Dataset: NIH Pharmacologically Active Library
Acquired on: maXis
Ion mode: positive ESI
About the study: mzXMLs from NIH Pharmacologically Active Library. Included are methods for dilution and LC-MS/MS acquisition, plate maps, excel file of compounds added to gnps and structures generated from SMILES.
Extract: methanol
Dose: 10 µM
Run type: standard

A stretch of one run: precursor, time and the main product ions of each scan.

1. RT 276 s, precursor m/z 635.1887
329.0885  100%
335.0845  32%
330.0850  23%
421.9433  23%
246.0055  20%
251.1896  19%
203.7825  16%
498.4835  16%
168.1075  16%
317.0540  16%
263.0804  15%
235.0301  15%
331.1060  15%
376.9753  15%

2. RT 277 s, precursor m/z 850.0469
808.0008  100%
809.0025  54%
431.9551  27%
675.9764  25%
240.0607  19%
563.9756  19%
302.9745  19%
523.9637  17%
111.9755  17%
111.0046  16%
358.9413  16%
329.0914  15%
188.0377  15%
311.2616  15%

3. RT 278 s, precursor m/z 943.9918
329.0887  100%
330.0903  39%
307.1105  18%
943.9859  17%
699.0823  12%
571.9362  12%
120.0824  12%
445.4883  12%
118.0605  11%
522.9544  11%
889.7770  11%
196.1778  11%
702.1431  11%
331.0988  11%

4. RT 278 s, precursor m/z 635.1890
329.0900  100%
330.0920  43%
331.0939  11%
303.9590  9%
327.0832  9%
367.0978  8%
509.9959  8%
262.0881  8%
344.0800  8%
326.0905  7%
345.0966  7%
534.2476  7%
326.1516  7%
282.0099  7%

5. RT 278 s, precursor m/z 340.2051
197.0622  100%
253.1269  48%
165.0894  45%
169.0661  43%
163.0756  34%
135.0823  31%
170.0329  31%
136.0842  29%
225.0997  28%
191.1441  26%
123.0426  25%
163.9734  24%
164.0793  24%
149.1451  22%

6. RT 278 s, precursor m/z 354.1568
253.1576  100%
226.1456  84%
344.1438  80%
209.1078  77%
240.1038  71%
184.1146  65%
346.1583  63%
198.1060  52%
250.1336  51%
252.1469  48%
267.0887  47%
319.1476  46%
198.0556  43%
253.1047  43%

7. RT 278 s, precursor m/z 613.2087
307.1076  100%
188.0341  50%
308.1120  22%
120.0817  17%
197.0705  15%
240.1022  13%
189.0387  11%
160.0396  9%
170.0244  8%
261.1022  7%
142.0291  7%
279.1128  7%
237.0964  7%
289.0967  7%

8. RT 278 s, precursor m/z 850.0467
807.9990  100%
675.9843  28%
583.9817  23%
809.9982  23%
808.9957  21%
408.0810  18%
533.7969  18%
807.8324  18%
175.9889  17%
542.3470  17%
308.9727  16%
500.0887  16%
135.0172  16%
307.3167  15%

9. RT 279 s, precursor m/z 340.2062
197.0621  100%
253.1234  42%
169.0313  27%
179.0485  25%
135.0815  22%
198.0636  21%
211.0808  16%
177.0947  15%
149.0930  15%
136.0850  14%
164.0832  13%
133.1020  13%
225.0896  12%
165.0883  12%

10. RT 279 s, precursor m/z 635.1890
329.0884  100%
330.0890  21%
262.0812  14%
188.0387  8%
123.0492  8%
172.0710  8%
307.1025  8%
344.0883  8%
235.7903  7%
147.0596  7%
362.7559  7%
323.8158  7%
340.2321  6%
160.9899  6%

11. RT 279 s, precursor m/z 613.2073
307.1063  100%
188.0339  96%
308.1138  49%
189.0350  19%
240.1030  18%
160.0399  16%
120.0822  14%
170.0253  11%
261.1000  10%
289.0962  10%
309.1107  9%
279.1153  9%
118.0670  9%
241.1061  9%

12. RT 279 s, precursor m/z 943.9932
329.0912  100%
330.0916  42%
250.1715  26%
216.0685  26%
240.1007  23%
237.2687  23%
387.1401  20%
560.9702  20%
281.0114  19%
166.9430  18%
123.0338  18%
321.1745  18%
421.0645  18%
492.9971  18%

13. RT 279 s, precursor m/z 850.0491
808.0035  100%
675.9793  34%
540.0643  23%
308.0777  19%
543.9608  18%
635.9589  17%
401.1749  17%
263.8006  16%
546.2939  16%
329.1023  16%
515.7697  15%
395.8588  15%
523.9515  15%
403.9423  14%

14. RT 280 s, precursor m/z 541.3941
395.4872  100%
442.4857  75%
250.1773  73%
248.9172  61%
133.0861  57%
173.0829  53%
205.1371  51%
255.1194  51%
277.7911  51%
313.2239  51%
115.0801  48%
444.4892  48%
315.1678  47%
453.4930  47%

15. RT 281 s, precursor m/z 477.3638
250.1754  100%
251.1823  14%
252.1367  12%
294.1467  12%
302.1227  10%
345.0215  10%
249.9576  9%
289.1604  9%
475.7222  9%
301.9671  8%
363.2751  8%
331.9897  8%
475.3009  8%
475.3320  8%

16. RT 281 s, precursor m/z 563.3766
563.3765  100%
460.2314  3%
140.0894  2%
470.6741  2%
536.4581  2%
561.3805  2%
181.0327  2%
273.1643  2%
377.0370  2%
365.1252  2%
507.1592  2%
528.4945  2%
158.9659  2%
393.0603  2%

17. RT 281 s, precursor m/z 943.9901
342.1255  100%
161.0177  98%
299.0620  96%
439.9188  92%
536.8270  92%
250.1779  90%
722.7762  90%
512.2502  83%
445.0474  81%
540.4207  81%
321.9240  75%
451.4904  71%
542.8293  71%
827.1174  71%

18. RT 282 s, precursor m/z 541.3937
311.2615  100%
213.1557  89%
175.1344  79%
115.0779  76%
337.9526  76%
117.0893  75%
424.4735  72%
95.0101  71%
246.9241  71%
377.9690  65%
386.4748  65%
498.4789  65%
508.0247  65%
480.9544  64%

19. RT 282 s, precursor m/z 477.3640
250.1794  100%
315.8359  19%
249.1465  17%
217.0556  16%
172.0860  16%
200.1225  16%
363.0706  15%
264.0856  14%
475.3360  14%
283.2680  14%
348.1822  14%
331.2177  13%
349.0480  13%
171.0674  13%

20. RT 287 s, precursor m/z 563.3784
563.3745  100%
474.8500  34%
561.3620  34%
153.0940  28%
426.4687  28%
203.0784  25%
506.2990  25%
345.2174  25%
375.8515  23%
468.4271  23%
295.0417  22%
307.2644  21%
505.0100  21%
258.9996  21%

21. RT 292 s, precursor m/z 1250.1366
329.1259  100%
330.1247  40%
898.9197  10%
329.6620  10%
329.2415  9%
231.1044  8%
135.0103  8%
191.1481  8%
329.0790  8%
216.0656  7%
329.9863  7%
944.1214  7%
428.2298  7%
1030.0050  7%

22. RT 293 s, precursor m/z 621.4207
621.4174  100%
326.1479  14%
135.0033  13%
429.8621  11%
369.0719  10%
364.0382  10%
534.1970  10%
177.1123  10%
454.8501  10%
599.4861  10%
197.0820  9%
351.9580  9%
283.1942  9%
503.1555  9%

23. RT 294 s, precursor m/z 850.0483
807.9978  100%
809.0049  39%
675.9811  25%
230.9287  22%
175.9909  21%
331.1269  20%
358.0403  19%
162.9656  19%
237.9774  19%
471.9679  19%
388.9827  18%
540.9988  18%
232.9268  17%
413.9315  17%

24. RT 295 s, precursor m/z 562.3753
219.1733  100%
362.2740  85%
124.1245  68%
171.1037  67%
123.1154  64%
218.0741  59%
329.1289  59%
199.9985  53%
118.9466  52%
363.2601  51%
496.9378  51%
227.0826  49%
127.1271  48%
220.1452  45%

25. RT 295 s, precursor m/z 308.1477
146.0590  100%
128.0494  42%
147.0641  23%
120.0797  19%
153.1013  17%
118.9422  16%
188.0375  16%
135.0772  14%
118.0702  14%
287.0590  14%
226.0789  13%
121.0308  13%
251.1262  13%
189.0815  12%

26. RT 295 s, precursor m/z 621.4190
621.4183  100%
505.3454  3%
266.9162  2%
232.9384  2%
577.3990  2%
177.1043  2%
485.6535  2%
105.0719  2%
215.1207  2%
232.0735  2%
273.1630  2%
549.9984  2%
249.0176  2%
269.0634  2%

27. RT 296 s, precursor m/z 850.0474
807.9952  100%
675.9828  36%
809.0045  26%
202.1067  20%
320.2121  18%
810.0373  18%
299.9540  16%
782.6882  16%
185.1314  15%
175.9830  14%
267.0951  14%
411.9545  14%
107.0128  14%
288.9302  14%

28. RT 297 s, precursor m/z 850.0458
807.9919  100%
675.9744  55%
563.9657  27%
809.0092  23%
328.9828  18%
106.0740  17%
626.9565  17%
236.0073  16%
120.1413  16%
604.0071  16%
120.0780  15%
519.1744  15%
848.4141  15%
552.1804  15%

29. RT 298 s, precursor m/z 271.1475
159.0211  100%
147.1176  41%
108.9796  34%
170.0977  29%
95.0508  28%
130.0635  27%
191.1123  27%
209.1559  27%
142.0111  26%
214.9757  25%
159.1216  24%
178.9473  24%
244.2075  24%
250.1433  24%

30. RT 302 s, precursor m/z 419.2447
149.0235  100%
134.9408  86%
322.2238  81%
167.9165  73%
260.7320  73%
260.9249  68%
321.1565  68%
225.0566  65%
159.1039  62%
327.1262  60%
116.9687  56%
366.8575  56%
137.0879  54%
345.1692  52%

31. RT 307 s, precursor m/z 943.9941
943.9944  100%
96.9443  29%
124.0781  25%
307.0343  24%
717.4409  24%
625.1392  23%
355.1242  22%
133.0873  21%
165.9238  20%
246.1647  20%
636.8881  20%
133.9831  20%
297.8586  20%
357.2465  19%

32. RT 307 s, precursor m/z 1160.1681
239.1630  100%
240.1646  36%
943.9971  35%
116.0429  30%
285.1034  30%
787.5292  28%
879.7664  28%
235.1582  28%
237.1738  27%
242.1530  27%
944.9735  25%
593.8422  24%
791.0128  24%
239.1017  23%

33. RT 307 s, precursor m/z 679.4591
679.4597  100%
144.0773  12%
345.2397  12%
121.1010  10%
563.0749  10%
168.1101  9%
391.3143  9%
453.1753  8%
155.0705  8%
437.1348  8%
647.6671  8%
534.9059  7%
603.8265  7%
281.1884  7%

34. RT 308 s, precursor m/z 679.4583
679.4589  100%
155.1126  5%
430.3205  5%
503.1469  5%
117.1023  5%
133.0816  5%
279.8217  5%
440.4911  5%
531.9915  5%
371.8994  5%
194.0927  5%
279.9682  5%
409.1755  5%
194.8699  4%

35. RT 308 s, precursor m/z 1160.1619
239.1635  100%
719.6603  20%
648.9797  19%
172.0372  18%
270.9932  18%
242.1577  17%
872.7966  17%
135.0080  17%
945.0164  17%
386.2441  16%
718.9610  16%
755.7246  16%
127.0824  15%
237.2832  15%

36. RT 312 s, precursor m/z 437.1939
437.1949  100%
232.0674  10%
169.0455  10%
171.1012  9%
182.9767  9%
267.8992  9%
303.1159  9%
329.1634  8%
133.0953  8%
328.2252  8%
207.1430  7%
262.1835  7%
355.8971  7%
158.0863  7%

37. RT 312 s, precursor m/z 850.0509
437.1926  100%
807.9981  29%
438.1942  23%
675.9809  9%
439.2015  6%
319.9273  5%
303.1579  5%
808.9916  5%
385.0479  4%
369.0834  4%
434.9112  4%

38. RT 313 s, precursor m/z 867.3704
453.1673  100%
454.1688  22%
455.1672  21%
437.1916  5%
452.7473  5%
453.1048  5%
424.1414  5%
452.9366  4%
266.9453  4%
408.8734  4%
714.8574  4%

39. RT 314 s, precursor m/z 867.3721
453.1658  100%
454.1697  40%
455.1636  17%
437.2001  6%
456.1845  6%

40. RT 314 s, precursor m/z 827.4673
437.1927  100%
410.3211  18%
224.1111  17%
183.1112  17%
193.1564  17%
438.1825  17%
297.9545  15%
365.1136  14%
255.2368  14%
107.9703  13%
307.9728  13%
393.2810  13%
480.1906  13%
350.1455  13%

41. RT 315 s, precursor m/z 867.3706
453.1663  100%
454.1739  37%
456.1634  24%
437.1968  20%
130.8476  14%
454.0309  13%
402.1958  12%
545.0847  12%
413.8827  11%
628.4570  9%
593.8123  9%
455.1747  9%
542.8890  9%
859.2714  8%

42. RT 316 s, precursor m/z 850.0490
807.9964  100%
675.9907  67%
809.0072  49%
471.9580  37%
359.9294  35%
437.1959  33%
255.1541  28%
299.9273  26%
612.4394  26%
468.8661  25%
460.9682  24%
599.4808  24%
370.1354  23%
521.2258  22%

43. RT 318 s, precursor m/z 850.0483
808.0002  100%
437.1960  47%
808.9848  33%
675.9777  20%
228.8314  18%
739.9184  15%
582.1335  14%
201.1457  12%
107.9703  12%
523.9650  12%
282.1768  11%
745.7280  11%
328.9611  11%
810.0025  11%

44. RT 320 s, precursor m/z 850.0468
807.9926  100%
808.9960  31%
807.9157  27%
675.9771  26%
270.0862  26%
305.1815  22%
543.9583  22%
680.8630  22%
342.9358  21%
451.4649  21%
634.9052  21%
765.5660  20%
493.0854  20%
213.0017  19%

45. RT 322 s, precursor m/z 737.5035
737.5021  100%
527.1365  10%
286.1258  10%
437.1823  9%
284.0222  9%
371.2317  9%
545.3083  8%
581.3035  8%
491.0724  8%
312.1646  8%
362.8507  8%
226.9508  8%
641.3257  7%
690.5363  7%

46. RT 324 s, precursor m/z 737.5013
737.4943  100%
180.0860  12%
395.7599  12%
309.9846  11%
320.2264  11%
321.1995  10%
117.0915  10%
312.9809  10%
386.7565  10%
662.4543  10%
120.9849  9%
611.2338  9%
437.1883  9%
246.8802  9%

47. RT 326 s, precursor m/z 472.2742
120.0586  100%
122.0549  33%
120.0062  25%
182.0653  22%
202.1497  22%
280.9415  21%
335.1741  21%
202.1390  19%
123.1178  18%
349.1746  17%
259.1311  17%
159.0154  16%
200.0578  15%
342.2103  15%

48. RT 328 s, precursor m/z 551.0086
115.9593  100%
328.7556  61%
338.0991  61%
281.1316  55%
307.1424  45%
323.0607  43%
134.9895  42%
305.0879  42%
549.3688  41%
465.1721  40%
149.0869  39%
184.9555  39%
238.9519  38%
294.1775  38%

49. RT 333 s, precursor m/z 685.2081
354.0970  100%
355.1009  37%
356.0982  25%
372.1037  14%
175.9928  12%
300.0248  12%
400.8600  11%
286.3042  10%
299.0447  10%
298.0316  10%
251.1295  9%
377.4583  9%
541.1517  9%
371.1510  8%

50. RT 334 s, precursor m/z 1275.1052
354.0997  100%
943.9930  50%
356.0941  37%
355.1070  34%
584.0561  19%
357.1071  15%
837.7115  13%
176.0068  12%
382.8055  12%
177.9980  12%
164.0217  11%
157.0719  10%
651.2120  10%
861.5956  10%

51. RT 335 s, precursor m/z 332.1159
154.0191  100%
95.0540  56%
195.0659  50%
123.0477  44%
187.0891  44%
159.0663  41%
276.0513  41%
230.0525  40%
196.0858  39%
217.0819  39%
213.0761  38%
244.1360  38%
115.0547  35%
135.9044  35%

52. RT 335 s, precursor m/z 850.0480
807.9979  100%
563.9771  19%
675.9796  12%
583.3061  12%
102.0641  11%
158.9584  10%
808.9926  10%
314.1086  10%
362.9189  9%
102.9770  9%
273.1137  9%
301.9739  9%
451.9644  9%
175.9893  9%

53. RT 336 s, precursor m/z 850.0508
808.0024  100%
808.9911  31%
543.9701  26%
237.0082  23%
426.2549  22%
364.8780  22%
676.1350  22%
681.4813  21%
472.9479  21%
501.9597  20%
809.9910  20%
523.9698  20%
593.2163  20%
212.9233  18%

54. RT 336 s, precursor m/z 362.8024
283.2675  100%
135.0148  26%
185.1178  23%
302.1973  21%
102.0945  20%
104.9108  20%
103.0942  19%
143.0542  19%
284.2603  19%
217.0408  19%
342.3058  19%
278.8768  18%
132.9966  18%
123.1177  17%

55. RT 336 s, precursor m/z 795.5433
795.5445  100%
226.9567  35%
345.9573  31%
457.7198  30%
255.0430  27%
422.8020  27%
354.9852  26%
406.8797  26%
756.9557  26%
135.9809  24%
201.1289  23%
597.1445  23%
411.8771  22%
559.0156  21%

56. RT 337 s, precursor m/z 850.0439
808.0016  100%
675.9592  24%
437.1879  24%
451.9515  23%
248.9203  21%
676.0226  20%
677.9892  19%
244.0893  18%
809.0067  18%
344.9402  18%
438.2173  18%
507.2354  17%
206.9598  16%
220.9286  16%

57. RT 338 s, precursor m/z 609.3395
609.3389  100%
133.0838  30%
323.2359  23%
331.9751  22%
551.4464  21%
607.2935  21%
300.9269  20%
299.0757  19%
288.1257  19%
368.8809  19%
283.1474  18%
434.2225  18%
341.1874  17%
450.0368  16%

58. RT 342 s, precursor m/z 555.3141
289.1508  100%
233.0962  26%
331.2103  25%
177.0328  22%
281.2516  20%
394.1697  20%
126.1014  18%
211.0802  18%
287.1951  17%
117.9613  17%
225.9324  16%
371.1472  16%
190.9527  15%
249.9858  15%

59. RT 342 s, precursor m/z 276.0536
154.0172  100%
156.0133  25%
172.8734  21%
198.9321  21%
123.0469  20%
167.0845  20%
116.0078  20%
124.0494  18%
109.0608  18%
196.1610  18%
161.0883  17%
124.8529  17%
184.0875  17%
95.0478  16%

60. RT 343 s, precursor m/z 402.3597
283.2596  100%
284.2668  29%
261.8355  23%
95.0469  22%
225.0298  22%
187.0999  21%
253.9475  21%
197.1686  20%
129.0191  20%
317.1459  18%
239.2318  17%
282.1836  17%
289.1569  17%
164.0855  17%
